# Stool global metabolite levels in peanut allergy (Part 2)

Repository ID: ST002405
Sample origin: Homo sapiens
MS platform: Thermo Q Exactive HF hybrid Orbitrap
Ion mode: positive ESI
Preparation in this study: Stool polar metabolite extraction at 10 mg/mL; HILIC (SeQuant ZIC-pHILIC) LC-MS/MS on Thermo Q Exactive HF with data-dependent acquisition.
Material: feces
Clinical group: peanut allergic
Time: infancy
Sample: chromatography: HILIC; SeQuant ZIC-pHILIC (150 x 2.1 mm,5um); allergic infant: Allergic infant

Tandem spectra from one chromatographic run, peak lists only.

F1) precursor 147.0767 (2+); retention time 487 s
55.055 (74), 57.035 (62), 69.034 (237), 78.703 (70), 81.034 (426), 83.050 (317), 84.045 (169), 86.061 (321), 101.060 (126), 104.071 (223), 112.040 (57), 123.964 (154), 129.066 (999), 130.050 (81)

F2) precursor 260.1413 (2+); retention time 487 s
60.082 (107), 79.055 (98), 81.071 (90), 85.029 (521), 91.055 (153), 93.071 (92), 105.001 (89), 105.070 (96), 160.597 (107), 162.113 (128), 169.602 (230), 190.625 (999), 278.115 (114), 354.227 (216)

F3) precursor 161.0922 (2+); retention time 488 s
56.050 (40), 58.066 (445), 77.754 (27), 77.937 (28), 77.942 (36), 85.599 (27), 90.056 (999), 96.221 (29), 100.076 (813), 115.087 (224), 115.095 (46), 143.082 (36), 143.110 (25), 161.092 (686)

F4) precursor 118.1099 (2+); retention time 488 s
58.066 (999), 59.074 (921)

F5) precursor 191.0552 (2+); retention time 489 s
57.034 (187), 59.050 (113), 61.012 (109), 97.029 (150), 99.045 (127), 104.053 (227), 117.019 (858), 127.039 (282), 129.055 (190), 133.032 (186), 143.034 (999), 150.059 (258), 155.034 (285), 173.045 (335)

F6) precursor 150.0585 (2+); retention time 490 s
56.050 (771), 61.012 (525), 74.024 (62), 74.061 (51), 84.045 (23), 85.029 (17), 87.027 (77), 102.055 (225), 104.053 (999), 133.032 (659), 150.058 (219)

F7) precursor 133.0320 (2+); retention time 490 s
58.996 (84), 61.012 (579), 70.074 (55), 72.004 (55), 74.991 (51), 75.027 (47), 85.011 (59), 85.029 (115), 86.097 (110), 87.027 (999), 87.100 (488), 105.001 (51), 105.037 (63), 133.032 (699)

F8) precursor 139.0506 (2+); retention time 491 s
66.035 (40), 68.050 (22), 74.087 (130), 92.111 (999), 93.045 (266), 95.061 (112), 97.040 (21), 121.040 (520), 139.050 (912)

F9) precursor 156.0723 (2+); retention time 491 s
60.057 (734), 63.018 (482), 77.028 (52), 78.068 (51), 89.042 (21), 89.056 (16), 91.040 (68), 97.029 (46), 107.066 (218), 109.064 (999), 110.072 (22), 138.049 (665), 156.072 (219)

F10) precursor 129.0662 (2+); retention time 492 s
56.014 (242), 58.066 (436), 58.932 (37), 69.034 (628), 73.041 (187), 78.498 (42), 78.503 (38), 84.045 (935), 84.081 (200), 85.796 (40), 86.061 (999), 86.356 (39), 112.040 (191), 129.066 (546)

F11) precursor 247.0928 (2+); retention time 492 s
69.034 (26), 70.030 (31), 85.029 (77), 88.040 (32), 90.056 (182), 97.029 (65), 111.056 (75), 114.067 (42), 115.039 (52), 115.070 (30), 124.087 (37), 157.061 (180), 177.618 (39), 247.092 (999)

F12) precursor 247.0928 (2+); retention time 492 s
69.035 (27), 70.030 (24), 85.029 (70), 88.040 (21), 90.056 (152), 97.029 (56), 111.056 (70), 114.067 (47), 115.039 (42), 115.070 (21), 124.087 (44), 157.061 (157), 177.617 (28), 247.093 (999)

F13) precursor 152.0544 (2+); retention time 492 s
56.050 (815), 61.011 (50), 63.007 (559), 73.066 (68), 74.024 (48), 74.061 (70), 89.023 (81), 102.056 (267), 104.053 (119), 106.049 (999), 134.060 (152), 135.028 (745), 135.102 (26), 152.056 (468)

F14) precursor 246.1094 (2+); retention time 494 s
57.034 (23), 73.029 (20), 85.029 (16), 114.067 (999), 118.066 (21), 133.050 (25), 188.071 (79), 205.099 (15), 246.109 (326)

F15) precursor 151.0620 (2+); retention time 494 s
56.050 (571), 57.054 (616), 61.011 (483), 62.011 (109), 62.015 (233), 74.025 (59), 88.031 (59), 102.055 (101), 103.059 (227), 104.053 (298), 105.057 (954), 133.032 (63), 134.035 (999), 151.062 (304)

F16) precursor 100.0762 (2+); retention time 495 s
55.055 (13), 56.050 (107), 72.082 (9), 78.050 (10), 78.075 (8), 78.092 (9), 81.560 (8), 82.066 (44), 83.087 (13), 85.306 (10), 85.311 (10), 93.629 (9), 93.677 (8), 100.076 (999)

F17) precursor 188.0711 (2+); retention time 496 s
58.066 (38), 91.055 (125), 113.000 (51), 115.055 (102), 117.058 (34), 117.070 (28), 118.065 (444), 142.065 (61), 143.073 (119), 144.081 (204), 146.060 (999), 170.061 (79), 170.081 (42), 188.071 (710)

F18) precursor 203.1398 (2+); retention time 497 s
56.050 (24), 57.035 (28), 60.045 (28), 70.066 (32), 78.583 (11), 84.082 (911), 98.097 (24), 114.092 (29), 116.071 (68), 130.087 (61), 140.107 (999), 147.113 (26), 157.134 (237), 203.139 (460)

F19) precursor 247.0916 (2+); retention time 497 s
69.034 (32), 85.029 (111), 88.040 (25), 90.056 (163), 97.029 (46), 105.001 (28), 111.056 (67), 114.067 (253), 115.039 (40), 115.070 (195), 124.087 (62), 157.061 (152), 177.617 (44), 247.092 (999)

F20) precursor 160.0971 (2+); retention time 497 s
70.066 (166), 78.037 (16), 81.034 (22), 88.040 (47), 96.081 (25), 97.029 (40), 100.076 (22), 112.059 (22), 114.056 (34), 114.064 (19), 114.092 (999), 142.050 (19), 142.086 (51), 160.097 (798)

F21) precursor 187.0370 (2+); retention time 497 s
57.034 (15), 70.066 (48), 113.000 (999), 116.071 (85), 187.037 (13)

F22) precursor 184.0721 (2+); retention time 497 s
56.050 (32), 81.046 (41), 82.053 (43), 83.061 (248), 93.045 (126), 94.029 (17), 95.061 (93), 110.072 (999), 112.040 (594), 138.066 (46), 140.034 (876), 156.077 (954), 166.062 (69), 184.074 (111)

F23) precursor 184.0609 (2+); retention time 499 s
81.046 (47), 82.053 (47), 83.061 (163), 93.045 (110), 94.030 (16), 95.061 (60), 96.221 (14), 110.072 (955), 112.040 (505), 138.066 (39), 140.034 (846), 156.077 (999), 166.062 (50), 184.058 (796)

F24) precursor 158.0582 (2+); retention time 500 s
56.050 (11), 82.053 (108), 83.050 (27), 83.057 (178), 83.061 (95), 84.058 (36), 84.064 (209), 111.056 (236), 112.059 (999), 140.054 (10)

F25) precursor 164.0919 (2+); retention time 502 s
56.050 (142), 73.029 (31), 74.061 (142), 75.045 (129), 81.034 (29), 85.029 (50), 86.106 (30), 100.025 (119), 100.076 (62), 118.035 (34), 118.087 (999), 129.055 (56), 146.081 (254), 164.092 (628)

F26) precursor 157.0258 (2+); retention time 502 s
81.045 (18), 82.053 (232), 83.061 (255), 111.056 (999), 139.050 (11)

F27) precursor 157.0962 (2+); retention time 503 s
81.045 (17), 82.053 (238), 83.061 (242), 111.056 (999), 139.050 (11)

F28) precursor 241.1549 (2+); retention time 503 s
58.066 (130), 70.066 (33), 84.082 (53), 98.097 (5), 241.155 (999)

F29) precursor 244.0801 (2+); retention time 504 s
70.066 (12), 77.945 (13), 84.045 (54), 89.222 (11), 97.029 (70), 107.878 (15), 112.051 (56), 130.050 (123), 169.061 (66), 180.066 (31), 226.070 (166), 226.119 (45), 227.104 (51), 244.079 (999)

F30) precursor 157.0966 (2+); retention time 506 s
81.045 (14), 82.053 (179), 83.061 (186), 111.056 (999), 139.050 (11)

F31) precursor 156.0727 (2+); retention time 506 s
60.057 (650), 63.018 (418), 77.028 (50), 78.068 (53), 81.948 (13), 85.745 (14), 91.040 (60), 97.029 (17), 107.066 (217), 109.064 (999), 110.072 (146), 114.055 (15), 138.049 (656), 156.072 (217)

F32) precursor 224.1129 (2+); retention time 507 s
56.050 (73), 60.045 (301), 110.060 (105), 111.045 (169), 114.055 (100), 128.071 (91), 129.055 (120), 146.081 (121), 164.092 (140), 170.082 (78), 182.103 (152), 188.092 (221), 206.103 (999), 224.113 (513)

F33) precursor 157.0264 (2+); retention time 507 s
81.045 (15), 82.053 (236), 83.061 (260), 111.056 (999), 139.050 (11)

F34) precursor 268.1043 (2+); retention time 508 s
119.036 (28), 136.062 (999), 137.046 (17), 178.059 (12), 268.106 (162)

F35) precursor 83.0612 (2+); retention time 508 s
56.051 (63), 64.412 (46), 66.758 (31), 77.810 (37), 77.939 (72), 77.973 (33), 78.024 (39), 83.061 (999), 85.537 (36), 89.313 (36), 93.845 (34), 93.867 (32), 96.223 (48), 97.005 (44)

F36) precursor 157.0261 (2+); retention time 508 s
56.050 (11), 81.046 (16), 82.053 (229), 83.061 (246), 111.056 (999)

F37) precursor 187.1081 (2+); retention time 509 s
70.066 (999), 113.000 (687), 116.071 (174), 127.059 (10), 128.071 (28), 139.058 (65), 145.069 (23), 169.069 (11), 187.108 (411)

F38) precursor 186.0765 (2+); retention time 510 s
60.045 (48), 69.034 (56), 81.034 (51), 84.045 (57), 96.045 (246), 97.029 (75), 98.061 (117), 109.029 (53), 126.055 (269), 127.039 (40), 138.055 (999), 144.066 (466), 168.066 (213), 186.076 (376)

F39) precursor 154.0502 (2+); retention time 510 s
80.050 (30), 81.034 (15), 83.050 (16), 84.045 (14), 96.045 (48), 108.045 (22), 109.029 (23), 109.053 (154), 110.060 (18), 111.045 (24), 113.000 (44), 126.092 (42), 136.039 (26), 154.050 (999)

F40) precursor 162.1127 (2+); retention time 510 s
56.051 (12), 58.066 (39), 59.050 (13), 60.082 (45), 61.029 (41), 78.604 (12), 84.045 (34), 90.056 (13), 98.060 (33), 102.092 (30), 116.071 (51), 144.066 (40), 152.938 (13), 162.113 (999)

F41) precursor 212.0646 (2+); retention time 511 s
58.066 (488), 59.050 (97), 70.066 (72), 72.082 (402), 88.076 (157), 90.092 (276), 123.011 (327), 151.048 (541), 168.070 (94), 169.058 (999), 195.037 (147), 212.065 (667)

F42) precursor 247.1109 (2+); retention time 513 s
69.034 (79), 88.040 (166), 90.056 (198), 96.008 (60), 111.056 (142), 114.067 (999), 115.070 (690), 124.087 (72), 140.058 (142), 157.061 (231), 183.076 (274), 199.071 (116), 201.087 (406), 229.082 (466)

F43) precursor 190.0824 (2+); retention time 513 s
59.061 (136), 83.061 (20), 84.045 (34), 85.040 (304), 88.040 (87), 101.071 (499), 105.066 (23), 130.050 (240), 131.045 (999), 144.102 (22), 145.061 (93), 147.077 (189), 173.056 (208)

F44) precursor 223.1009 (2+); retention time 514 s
84.045 (100), 96.045 (151), 97.048 (136), 126.055 (104), 127.059 (360), 138.055 (185), 139.059 (999), 144.066 (86), 145.069 (259), 164.107 (51), 169.069 (477), 182.067 (48), 187.080 (500), 205.090 (487)

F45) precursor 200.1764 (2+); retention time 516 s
70.066 (890), 72.082 (75), 84.082 (82), 89.108 (225), 98.097 (26), 107.874 (26), 112.076 (999), 114.092 (63), 138.103 (25), 143.118 (219), 154.098 (24), 157.134 (449), 182.093 (141), 200.176 (323)

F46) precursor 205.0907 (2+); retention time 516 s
84.045 (191), 97.048 (108), 118.065 (230), 127.059 (220), 130.050 (185), 138.055 (157), 139.059 (803), 145.069 (260), 146.060 (263), 169.069 (240), 170.081 (536), 187.080 (140), 188.071 (999), 188.092 (125)

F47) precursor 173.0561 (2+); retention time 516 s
59.061 (186), 83.061 (31), 85.040 (573), 101.071 (224), 103.050 (14), 116.071 (15), 117.066 (11), 131.045 (999), 145.061 (25)

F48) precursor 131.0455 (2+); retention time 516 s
58.030 (12), 85.040 (999), 131.045 (301)

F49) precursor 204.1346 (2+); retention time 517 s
71.050 (57), 71.061 (52), 81.034 (46), 84.045 (147), 96.045 (187), 97.029 (52), 98.061 (95), 126.055 (327), 138.055 (999), 144.066 (336), 158.129 (58), 168.066 (227), 186.076 (157), 204.134 (400)

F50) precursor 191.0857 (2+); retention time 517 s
59.061 (176), 74.061 (253), 85.040 (303), 86.044 (246), 101.072 (264), 102.075 (457), 120.066 (95), 130.050 (112), 131.044 (490), 131.054 (166), 132.049 (999), 146.065 (117), 148.081 (166), 174.060 (264)

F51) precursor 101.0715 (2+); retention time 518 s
59.061 (999), 69.365 (25), 72.128 (25), 72.243 (30), 75.352 (28), 75.389 (27), 75.396 (27), 82.059 (27), 82.094 (24), 82.122 (24), 82.129 (24), 83.061 (111), 85.980 (30), 101.072 (155)

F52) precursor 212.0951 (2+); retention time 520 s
58.066 (49), 59.050 (8), 72.082 (40), 87.045 (38), 88.076 (13), 90.092 (23), 108.045 (41), 123.011 (31), 126.055 (47), 151.048 (99), 168.069 (9), 169.058 (178), 195.038 (28), 212.095 (999)

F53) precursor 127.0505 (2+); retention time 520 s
54.035 (18), 81.045 (999), 99.056 (14), 127.050 (285)

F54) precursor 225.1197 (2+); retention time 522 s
58.996 (130), 60.045 (237), 60.082 (81), 85.029 (326), 105.001 (111), 107.086 (136), 112.048 (88), 130.058 (116), 155.605 (999), 165.096 (117), 183.106 (89), 189.095 (248), 207.106 (939), 225.117 (539)

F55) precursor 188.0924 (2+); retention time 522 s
70.066 (202), 71.069 (114), 81.034 (77), 82.066 (101), 97.053 (62), 99.045 (76), 115.063 (168), 124.076 (101), 128.071 (200), 142.087 (294), 146.060 (150), 152.071 (145), 170.081 (212), 188.092 (999)

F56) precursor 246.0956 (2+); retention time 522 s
55.019 (12), 57.035 (22), 71.014 (10), 73.029 (11), 85.029 (15), 86.072 (14), 114.067 (999), 115.040 (12), 133.050 (28), 228.084 (21), 246.092 (618)

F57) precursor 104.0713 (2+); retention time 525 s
58.066 (999), 58.939 (12), 86.061 (41), 87.044 (12), 89.923 (10), 104.071 (239)

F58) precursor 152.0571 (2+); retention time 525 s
55.030 (11), 73.065 (13), 78.236 (6), 82.041 (10), 85.515 (5), 109.052 (13), 110.035 (111), 124.076 (5), 128.045 (31), 134.047 (11), 134.060 (35), 135.030 (104), 152.057 (999)

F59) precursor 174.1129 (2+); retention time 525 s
67.055 (14), 70.066 (41), 71.050 (42), 82.066 (35), 84.081 (93), 85.040 (34), 86.044 (38), 93.071 (22), 100.076 (102), 128.071 (601), 128.107 (68), 131.045 (42), 132.049 (94), 174.113 (999)

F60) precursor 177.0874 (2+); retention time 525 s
61.041 (16), 70.066 (613), 71.050 (999), 88.076 (111), 96.226 (14), 99.045 (51), 113.080 (50), 114.055 (146), 117.055 (92), 131.081 (392), 134.081 (194), 159.084 (43), 160.061 (258), 177.089 (69)
